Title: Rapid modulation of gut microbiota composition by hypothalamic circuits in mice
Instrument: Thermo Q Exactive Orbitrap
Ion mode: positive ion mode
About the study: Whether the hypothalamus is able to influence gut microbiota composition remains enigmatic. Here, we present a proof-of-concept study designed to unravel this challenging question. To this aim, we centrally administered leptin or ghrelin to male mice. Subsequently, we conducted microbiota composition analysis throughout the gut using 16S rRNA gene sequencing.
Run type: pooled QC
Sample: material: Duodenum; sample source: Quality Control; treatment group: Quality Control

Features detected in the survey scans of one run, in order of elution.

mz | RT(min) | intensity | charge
144.1383 | 18.83 | 2.7e4 | -
538.5183 | 18.83 | 2.6e4 | -
72.0809 | 18.88 | 5.5e5 | -
79.0431 | 18.88 | 5.0e4 | -
663.5738 | 18.88 | 3.7e4 | -
168.0655 | 18.88 | 3.2e4 | -
188.0917 | 18.88 | 2.8e4 | -
234.1446 | 18.94 | 3.4e5 | -
256.1265 | 18.94 | 9.0e4 | -
130.1339 | 18.99 | 8.9e4 | -
69.0449 | 19.04 | 1.5e5 | -
240.9435 | 19.04 | 2.8e4 | -
170.1286 | 19.04 | 2.6e4 | -
156.1495 | 19.10 | 1.0e5 | -
224.1280 | 19.10 | 3.2e4 | -
223.9615 | 19.10 | 3.1e4 | -
228.0073 | 19.10 | 3.0e4 | -
151.0964 | 19.15 | 1.5e5 | -
135.0028 | 19.15 | 7.4e4 | -
308.2944 | 19.15 | 3.9e4 | -
164.9205 | 19.15 | 3.4e4 | -
97.0634 | 19.15 | 3.0e4 | -
144.9821 | 19.20 | 1.3e6 | -
110.0600 | 19.20 | 1.0e5 | -
81.0473 | 19.20 | 9.2e4 | -
109.0760 | 19.20 | 8.9e4 | -
238.0991 | 19.20 | 5.8e4 | -
376.3410 | 19.20 | 4.3e4 | -
156.1131 | 19.20 | 4.1e4 | -
239.1488 | 19.20 | 3.9e4 | -
91.0883 | 19.20 | 2.6e4 | -
96.0444 | 19.26 | 1.3e5 | -
142.9480 | 19.26 | 9.4e4 | -
150.0583 | 19.36 | 1.4e6 | -
197.0008 | 19.36 | 3.8e5 | -
168.1230 | 19.36 | 1.4e5 | -
117.1386 | 19.36 | 4.6e4 | -
79.0430 | 19.36 | 4.2e4 | -
142.0612 | 19.36 | 3.7e4 | -
181.0143 | 19.36 | 3.5e4 | -
188.1281 | 19.36 | 3.5e4 | -
226.9361 | 19.36 | 3.5e4 | -
76.0394 | 19.42 | 1.5e6 | 1
115.0695 | 19.42 | 1.4e6 | -
83.0811 | 19.42 | 1.2e5 | -
114.0553 | 19.42 | 7.7e4 | -
158.9640 | 19.42 | 6.9e4 | -
132.1071 | 19.42 | 4.3e4 | -
183.0877 | 19.42 | 4.2e4 | -
326.3049 | 19.42 | 4.1e4 | -
150.1277 | 19.42 | 3.8e4 | -
92.0592 | 19.42 | 3.6e4 | -
155.9739 | 19.42 | 3.5e4 | -
420.3102 | 19.42 | 3.4e4 | -
204.1231 | 19.42 | 3.1e4 | -
134.0447 | 19.42 | 3.1e4 | -
207.0876 | 19.42 | 3.0e4 | -
175.0865 | 19.42 | 2.7e4 | -
354.2787 | 19.42 | 2.6e4 | -
148.0869 | 19.42 | 2.6e4 | -
123.0553 | 19.47 | 9.0e5 | -
148.9934 | 19.47 | 3.5e5 | -
81.0426 | 19.47 | 9.3e4 | -
165.9254 | 19.47 | 9.2e4 | -
175.9542 | 19.47 | 7.0e4 | -
183.9651 | 19.47 | 5.0e4 | -
373.3138 | 19.47 | 4.1e4 | -
172.1524 | 19.47 | 3.8e4 | -
293.8955 | 19.47 | 2.9e4 | -
393.2968 | 19.47 | 2.6e4 | -
113.0903 | 19.47 | 2.6e4 | -
168.0655 | 19.47 | 2.6e4 | -
83.0399 | 19.52 | 1.4e5 | -
161.1648 | 19.52 | 7.6e4 | -
96.9218 | 19.52 | 2.8e4 | -
196.1081 | 19.52 | 2.7e4 | -
74.0601 | 19.58 | 9.3e5 | -
111.0442 | 19.58 | 1.0e5 | -
186.0761 | 19.58 | 3.4e4 | -
331.2830 | 19.58 | 3.1e4 | -
172.1331 | 19.63 | 3.9e4 | -
115.0502 | 19.63 | 3.7e4 | -
200.1393 | 19.63 | 3.5e4 | -
216.1957 | 19.63 | 3.4e4 | -
202.1801 | 19.63 | 3.2e4 | -
424.3053 | 19.63 | 3.1e4 | -
174.1489 | 19.63 | 2.6e4 | -
83.0406 | 19.68 | 9.8e4 | -
174.1124 | 19.68 | 2.6e4 | -
114.0622 | 19.74 | 2.0e5 | -
181.8993 | 19.74 | 3.5e4 | -
131.1291 | 19.84 | 8.4e5 | -
114.0624 | 19.84 | 2.1e5 | -
277.9217 | 19.84 | 6.2e4 | -
121.9744 | 19.84 | 5.2e4 | -
186.0873 | 19.84 | 3.9e4 | -
230.9148 | 19.84 | 3.4e4 | -
126.1277 | 19.84 | 2.8e4 | -
355.2835 | 19.84 | 2.8e4 | -
107.9668 | 19.90 | 1.1e6 | -
